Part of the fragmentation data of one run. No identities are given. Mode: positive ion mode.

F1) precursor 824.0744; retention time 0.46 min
203.0530 | 999
204.0532 | 88
622.0195 | 35
644.0093 | 536
645.0120 | 102

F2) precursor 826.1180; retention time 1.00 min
188.0708 | 268
189.0718 | 38
203.0542 | 66
205.0991 | 180
622.0289 | 999
623.0267 | 126

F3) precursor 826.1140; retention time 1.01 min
188.0716 | 290
189.0759 | 57
203.0526 | 93
205.0970 | 175
622.0285 | 999
623.0332 | 227
624.0317 | 33
644.0107 | 52

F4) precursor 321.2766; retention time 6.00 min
127.0755 | 56
139.0739 | 34
209.1516 | 999
210.1532 | 134
321.2760 | 114

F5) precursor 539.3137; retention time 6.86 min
86.0972 | 59
104.1071 | 558
146.9821 | 179
184.0728 | 51
240.1011 | 46
337.2050 | 78
337.2742 | 183
338.2793 | 34
439.2209 | 39
473.1971 | 134
483.2491 | 999
484.2523 | 178
502.2602 | 33
502.3286 | 166
503.3314 | 44
509.7768 | 57
510.2784 | 38
539.3120 | 128

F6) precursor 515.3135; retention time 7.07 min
86.0978 | 85
104.1070 | 476
146.9811 | 168
164.9944 | 33
184.0726 | 75
216.9795 | 54
313.2733 | 260
322.9638 | 33
334.9567 | 33
359.1777 | 30
459.2480 | 999
460.2529 | 122
478.2663 | 43
478.3345 | 140
485.7760 | 70
515.3132 | 78

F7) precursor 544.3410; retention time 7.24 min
86.0936 | 48
104.1081 | 359
146.9830 | 157
339.2855 | 179
485.2663 | 999
486.2682 | 285
487.2630 | 81
541.3241 | 106
542.3311 | 64
544.3395 | 250

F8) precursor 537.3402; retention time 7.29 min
537.3400 | 999

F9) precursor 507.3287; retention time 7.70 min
421.2193 | 37
507.3268 | 999

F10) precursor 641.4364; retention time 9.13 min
641.4330 | 999
641.9328 | 662

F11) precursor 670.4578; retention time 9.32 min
667.4021 | 88
668.4049 | 42
670.4564 | 999

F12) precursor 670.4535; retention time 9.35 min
575.5002 | 41
667.4026 | 78
668.4032 | 37
670.4545 | 999

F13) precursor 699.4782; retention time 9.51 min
699.4763 | 999

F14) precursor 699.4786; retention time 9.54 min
575.5043 | 45
699.4797 | 999

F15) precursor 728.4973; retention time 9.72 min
727.4925 | 29
728.5007 | 999

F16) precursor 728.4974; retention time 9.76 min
447.2919 | 23
621.4171 | 40
728.4984 | 999

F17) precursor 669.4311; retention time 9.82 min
573.4896 | 39
622.0384 | 47
646.4313 | 56
646.9277 | 85
667.4082 | 140
669.4316 | 999

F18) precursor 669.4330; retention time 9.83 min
87.0461 | 79
646.4266 | 72
646.9202 | 60
667.4097 | 150
669.4288 | 999

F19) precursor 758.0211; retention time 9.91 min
184.0726 | 205
284.8170 | 26
755.4666 | 56
756.4567 | 52
756.5029 | 48
758.0193 | 999

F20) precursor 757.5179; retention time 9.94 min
184.0742 | 107
505.3474 | 13
563.3754 | 12
755.4636 | 24
757.5192 | 999

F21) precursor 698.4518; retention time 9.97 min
265.2549 | 44
384.3258 | 37
573.4929 | 45
601.5154 | 43
602.5208 | 47
675.4515 | 84
698.4510 | 999

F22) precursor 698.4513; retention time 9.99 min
87.0422 | 27
575.4998 | 25
675.4479 | 49
675.9545 | 52
676.4559 | 28
696.4732 | 24
698.4507 | 999

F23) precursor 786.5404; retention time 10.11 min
184.0742 | 185
389.2573 | 18
447.2929 | 26
658.5851 | 21
786.5397 | 999

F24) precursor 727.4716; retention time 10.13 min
87.0465 | 59
591.3810 | 33
704.4651 | 30
705.4756 | 39
727.4717 | 999

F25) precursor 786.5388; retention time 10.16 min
175.1356 | 18
184.0749 | 109
185.0755 | 17
186.1275 | 12
313.1971 | 12
447.2993 | 16
563.3766 | 12
621.4133 | 13
737.4936 | 10
786.5410 | 999

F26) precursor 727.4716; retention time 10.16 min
284.8175 | 27
704.4668 | 64
704.9700 | 45
705.4764 | 35
727.4722 | 999

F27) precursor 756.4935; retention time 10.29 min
184.0717 | 87
733.4839 | 32
733.9808 | 26
734.4950 | 25
756.4953 | 999

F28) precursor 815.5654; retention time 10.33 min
337.1053 | 26
389.2573 | 12
505.3396 | 12
563.3732 | 18
621.4168 | 13
687.6290 | 22
688.6387 | 22
815.5605 | 999

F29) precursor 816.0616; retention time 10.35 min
115.0740 | 12
175.1330 | 13
190.9006 | 14
447.2990 | 12
448.2958 | 16
505.3493 | 14
563.3697 | 24
621.4172 | 18
687.6265 | 12
814.5485 | 106
816.0632 | 999

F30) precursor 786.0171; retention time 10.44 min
184.0752 | 141
533.3367 | 32
762.4907 | 39
763.0110 | 32
786.0143 | 999

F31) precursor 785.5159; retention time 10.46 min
184.0754 | 58
533.3268 | 24
591.3594 | 24
762.5183 | 24
785.5149 | 999

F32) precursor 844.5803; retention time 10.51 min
117.0937 | 21
190.9005 | 21
447.2938 | 23
505.3364 | 21
842.2438 | 29
842.5805 | 35
842.9120 | 25
844.5831 | 999

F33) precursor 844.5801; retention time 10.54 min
117.0925 | 14
175.1333 | 14
389.2661 | 14
447.2986 | 14
563.3757 | 20
621.4227 | 13
842.2393 | 11
842.5697 | 17
842.9072 | 16
844.5815 | 999

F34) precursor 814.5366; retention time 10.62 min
87.0440 | 29
417.2442 | 49
533.3190 | 27
591.3810 | 22
649.4061 | 21
687.6203 | 27
688.6184 | 27
765.4868 | 22
792.0286 | 29
814.5355 | 999

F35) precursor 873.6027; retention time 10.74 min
157.0994 | 19
175.1259 | 18
190.9035 | 25
447.2955 | 18
505.3365 | 22
737.4979 | 18
873.6031 | 999

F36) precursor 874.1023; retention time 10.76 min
190.9019 | 26
389.2492 | 16
447.2866 | 17
505.3380 | 20
621.4199 | 16
737.5071 | 18
853.5847 | 16
854.5939 | 18
872.5891 | 90
874.1030 | 999

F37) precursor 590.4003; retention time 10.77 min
310.3129 | 52
327.3427 | 44
559.0139 | 52
587.5509 | 131
590.3957 | 999

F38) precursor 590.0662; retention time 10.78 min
310.3068 | 61
587.5474 | 102
588.5499 | 102
590.0675 | 999

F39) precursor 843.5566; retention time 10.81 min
200.1187 | 17
475.2884 | 20
533.3313 | 30
591.3705 | 26
650.4105 | 16
707.4526 | 19
820.5601 | 15
843.5554 | 999

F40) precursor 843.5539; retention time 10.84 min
87.0447 | 26
475.2957 | 24
533.3340 | 31
843.5536 | 999

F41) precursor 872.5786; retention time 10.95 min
417.2401 | 16
475.2816 | 16
649.4076 | 30
707.4550 | 28
765.4964 | 13
823.5281 | 14
850.0927 | 15
872.5782 | 999

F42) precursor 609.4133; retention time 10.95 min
280.2613 | 49
282.2808 | 51
297.2891 | 42
563.5580 | 43
609.4119 | 999

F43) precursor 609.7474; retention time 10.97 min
280.2643 | 31
282.2795 | 53
310.3098 | 44
327.3373 | 33
609.7477 | 999

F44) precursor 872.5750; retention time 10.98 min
87.0437 | 21
157.1270 | 33
417.2420 | 22
475.3018 | 22
533.3221 | 22
591.3655 | 17
649.4252 | 20
707.4604 | 23
765.5014 | 22
870.1014 | 27
872.5773 | 999

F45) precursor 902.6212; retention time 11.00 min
87.0424 | 16
157.1226 | 17
902.6243 | 999

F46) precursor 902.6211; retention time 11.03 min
157.1033 | 20
186.1258 | 26
273.1886 | 24
447.2944 | 21
679.4653 | 35
737.4989 | 28
902.6233 | 999

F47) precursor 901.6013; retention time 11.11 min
157.1225 | 20
475.2918 | 17
533.3279 | 21
591.3738 | 32
649.4175 | 23
765.4973 | 21
879.6094 | 17
899.1169 | 28
899.6268 | 18
901.5978 | 999

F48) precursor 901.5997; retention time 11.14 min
117.0916 | 14
175.1339 | 15
200.1264 | 15
203.1284 | 20
475.2923 | 30
533.3267 | 22
591.3636 | 24
649.4243 | 13
707.4574 | 13
765.4921 | 16
878.5951 | 13
879.0953 | 13
899.1279 | 16
899.6068 | 23
901.5966 | 999

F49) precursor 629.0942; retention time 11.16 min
190.9023 | 37
447.2929 | 40
458.1870 | 33
629.0939 | 999

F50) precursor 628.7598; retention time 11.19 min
447.2849 | 23
554.3861 | 23
563.3742 | 23
625.0361 | 25
628.7603 | 999

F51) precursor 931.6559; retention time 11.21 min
563.3738 | 21
931.6437 | 999

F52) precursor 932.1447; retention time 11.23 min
389.2486 | 23
447.2995 | 25
901.5943 | 24
930.6163 | 217
932.1439 | 999

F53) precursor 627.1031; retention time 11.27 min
409.7852 | 36
447.2928 | 78
541.0078 | 45
542.0079 | 61
613.0881 | 46
623.0373 | 70
624.0338 | 999
624.3757 | 168
625.0447 | 160
625.3020 | 110
625.3861 | 71

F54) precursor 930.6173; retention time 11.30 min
99.0786 | 19
175.1310 | 18
200.1214 | 23
203.1302 | 16
229.1419 | 21
258.1657 | 16
417.2495 | 41
476.2957 | 18
591.3787 | 23
707.4601 | 30
765.4966 | 24
928.1403 | 27
930.6199 | 999

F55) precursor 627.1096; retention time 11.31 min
477.9954 | 43
479.9874 | 47
542.0120 | 85
560.0209 | 93
613.0792 | 50
622.0371 | 62
623.0334 | 134
623.3771 | 66
624.0336 | 999
624.3853 | 138
625.0339 | 119
625.3118 | 70
625.3808 | 49

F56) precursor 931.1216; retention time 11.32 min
157.1200 | 13
475.2890 | 28
591.3718 | 27
650.4276 | 15
707.4579 | 14
765.5046 | 19
844.0477 | 13
908.6163 | 13
928.1380 | 19
931.1211 | 999

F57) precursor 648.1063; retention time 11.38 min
647.4403 | 267
647.7678 | 148
648.1064 | 854
648.4412 | 999

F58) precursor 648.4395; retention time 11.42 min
563.3755 | 17
648.4413 | 999

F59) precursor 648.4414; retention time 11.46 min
130.0461 | 11
331.2144 | 13
389.2544 | 19
409.2626 | 16
438.2919 | 21
496.3359 | 15
505.3308 | 19
621.4112 | 15
632.4205 | 12
648.4410 | 999

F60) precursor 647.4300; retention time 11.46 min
351.2197 | 60
409.2590 | 72
438.2840 | 82
447.2930 | 102
467.3084 | 124
496.3247 | 80
632.4249 | 92
647.4271 | 999

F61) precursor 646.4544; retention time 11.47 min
175.1313 | 599
389.2513 | 910
409.2655 | 851
438.2845 | 718
447.2903 | 999
467.3125 | 903
467.8163 | 777
632.4207 | 866

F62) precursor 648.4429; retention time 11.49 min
117.0923 | 9
313.2049 | 10
409.2674 | 16
467.3062 | 10
496.3277 | 11
505.3293 | 9
563.3826 | 14
621.4211 | 10
632.0866 | 15
632.4261 | 21
648.4404 | 999

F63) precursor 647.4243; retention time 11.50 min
380.2453 | 62
438.7913 | 44
447.2932 | 45
467.3057 | 72
632.4188 | 82
633.0969 | 62
647.4223 | 999

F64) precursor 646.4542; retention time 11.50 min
117.9606 | 412
447.2933 | 481
467.8086 | 602
475.2825 | 470
554.3753 | 449
632.0781 | 766
632.4149 | 999
632.7586 | 550

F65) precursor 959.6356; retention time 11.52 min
200.1210 | 34
417.2448 | 29
475.2904 | 30
823.5485 | 27
881.5890 | 24
957.1756 | 28
959.6392 | 999

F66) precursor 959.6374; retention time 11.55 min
87.0444 | 32
157.1251 | 23
957.1658 | 37
957.6750 | 23
959.6407 | 999

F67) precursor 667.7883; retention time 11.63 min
666.6997 | 47
666.7783 | 332
666.9520 | 40
666.9935 | 34
667.1096 | 345
667.4020 | 441
667.4525 | 999
667.7866 | 656
668.1223 | 367

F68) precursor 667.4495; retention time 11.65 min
438.2921 | 35
651.4335 | 33
651.7778 | 31
667.4483 | 999

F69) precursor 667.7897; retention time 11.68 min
229.1461 | 22
651.4294 | 20
651.7629 | 20
667.7867 | 999

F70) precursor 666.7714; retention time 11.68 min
417.2455 | 44
651.4309 | 65
651.7628 | 81
652.0987 | 47
666.7704 | 999

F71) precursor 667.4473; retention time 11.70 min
371.2398 | 17
423.2721 | 12
467.3082 | 12
651.4354 | 24
651.7739 | 26
667.4488 | 999

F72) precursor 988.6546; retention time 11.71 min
987.7040 | 54
988.6598 | 999

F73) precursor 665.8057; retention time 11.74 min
438.2822 | 387
467.3062 | 359
481.2988 | 400
505.3357 | 460
533.3333 | 387
651.4458 | 626
651.7730 | 999
652.0886 | 474
652.4312 | 400
662.7905 | 520
663.4752 | 364

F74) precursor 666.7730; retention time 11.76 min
313.1981 | 34
331.2117 | 29
365.2217 | 37
409.2643 | 42
438.2866 | 33
447.2897 | 29
467.3082 | 38
496.3338 | 35
505.3392 | 48
525.3549 | 32
563.3767 | 36
597.3884 | 29
651.4388 | 43
651.7529 | 53
652.0975 | 59
663.4432 | 36
666.7695 | 999

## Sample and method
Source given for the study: food metagenome
MS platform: maXis
Study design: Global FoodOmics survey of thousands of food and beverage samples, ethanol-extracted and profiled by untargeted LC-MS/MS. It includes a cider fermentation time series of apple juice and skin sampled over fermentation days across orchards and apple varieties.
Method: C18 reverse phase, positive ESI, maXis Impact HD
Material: food
Extract: ethanol-water
Dataset: GFOP - Food - Plate1-26;28
Tags: Food, Global FoodOmics, GFOP, Beverage
